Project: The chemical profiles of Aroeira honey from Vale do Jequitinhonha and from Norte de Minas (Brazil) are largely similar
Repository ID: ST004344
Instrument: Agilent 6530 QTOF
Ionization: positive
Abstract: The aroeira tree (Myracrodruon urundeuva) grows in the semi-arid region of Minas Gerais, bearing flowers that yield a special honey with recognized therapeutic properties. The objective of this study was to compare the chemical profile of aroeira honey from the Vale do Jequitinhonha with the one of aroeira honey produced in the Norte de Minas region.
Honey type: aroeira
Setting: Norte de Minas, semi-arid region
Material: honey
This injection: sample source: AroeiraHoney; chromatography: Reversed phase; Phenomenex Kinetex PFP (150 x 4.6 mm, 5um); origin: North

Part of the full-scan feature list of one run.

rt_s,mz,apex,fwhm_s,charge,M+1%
187,137.016,1.1e3,3,-,-
187,166.961,1.1e3,7,-,-
187,156.981,1.0e3,9,-,-
187,122.969,1.0e3,7,-,-
188,254.992,1.5e3,5,-,-
188,125.071,3.4e3,5,-,-
188,160.098,1.5e3,4,-,-
188,167.033,1.3e3,2,-,-
188,111.008,1.1e3,7,-,-
189,122.097,4.0e3,3,-,-
189,109.944,1.6e3,4,-,-
189,180.975,1.5e3,21,-,-
189,242.064,1.3e3,4,-,-
189,179.071,1.1e3,10,-,-
189,441.301,9.9e2,15,-,-
189,255.267,9.8e2,5,-,-
189,121.029,3.0e3,6,-,-
189,144.981,1.8e3,22,-,-
189,315.158,1.7e3,5,-,-
189,279.160,1.7e3,7,-,-
189,140.956,1.5e3,4,-,-
189,174.993,1.3e3,11,-,-
190,109.102,1.1e3,9,-,-
190,128.107,1.6e3,9,-,-
190,329.172,1.4e3,11,-,-
191,265.023,4.3e3,37,-,-
191,180.972,1.5e3,3,-,-
191,127.073,1.4e3,26,-,-
191,239.018,1.1e3,14,-,-
191,215.016,1.0e3,8,-,-
191,441.803,1.0e3,20,-,-
191,382.151,9.7e2,10,-,-
191,241.944,2.1e3,67,-,-
191,141.960,1.2e3,7,-,-
192,124.039,3.6e3,6,-,-
192,252.957,1.9e3,15,-,-
192,305.126,1.3e3,10,-,-
192,168.956,1.1e3,5,-,-
192,116.931,9.8e2,11,-,-
192,203.099,1.2e3,7,-,-
192,280.996,1.0e3,11,-,-
193,110.011,9.7e2,6,-,-
193,246.133,1.8e3,17,-,-
193,441.800,1.4e3,4,-,-
193,317.087,1.1e3,8,-,-
193,298.106,9.9e2,5,-,-
194,161.065,2.0e3,14,-,-
194,198.970,1.4e3,12,-,-
194,367.110,1.4e3,8,-,-
194,254.995,1.9e3,24,-,-
194,145.010,1.4e3,19,-,-
195,162.076,1.5e3,7,-,-
195,359.094,1.4e3,5,-,-
195,167.032,1.2e3,10,-,-
195,142.995,1.1e3,4,-,-
196,329.085,2.9e3,14,-,-
196,155.018,9.8e2,3,-,-
197,201.008,1.7e3,5,-,-
197,303.068,1.9e3,3,-,-
197,174.990,1.4e3,7,-,-
198,261.094,2.7e3,4,-,-
198,122.096,2.3e3,4,-,-
198,109.944,2.0e3,3,-,-
198,259.081,1.8e3,6,-,-
198,190.143,1.7e3,5,-,-
198,127.070,1.2e3,6,-,-
199,241.946,1.7e3,6,-,-
199,191.038,1.2e3,3,-,-
199,142.087,1.3e3,4,-,-
199,161.061,1.3e3,4,-,-
200,172.097,1.3e3,3,-,-
200,352.249,1.2e3,4,-,-
200,169.010,1.4e3,12,-,-
201,217.068,1.8e3,5,-,-
201,186.112,1.7e3,4,-,-
201,219.048,1.2e3,5,-,-
201,146.083,9.5e2,3,-,-
202,140.107,1.9e3,4,-,-
202,258.132,1.4e3,4,-,-
202,364.160,1.2e3,4,-,-
202,292.140,1.0e3,7,-,-
202,124.040,4.4e3,3,-,-
202,333.116,4.1e3,4,-,-
202,407.117,3.9e3,3,-,-
202,144.066,3.2e3,3,-,-
202,116.107,2.6e3,4,-,-
202,363.089,2.5e3,4,-,-
202,312.113,2.4e3,4,-,-
202,182.082,2.4e3,3,-,-
202,424.182,2.4e3,4,-,-
202,344.133,2.2e3,3,-,-
202,162.076,2.2e3,5,-,-
202,130.085,2.2e3,2,-,-
202,347.098,2.0e3,5,-,-
202,303.069,2.0e3,3,-,-
202,143.031,1.7e3,3,-,-
202,350.182,1.5e3,3,-,-
202,437.129,1.4e3,3,-,-
202,201.128,1.1e3,9,-,-
202,510.114,1.1e3,2,-,-
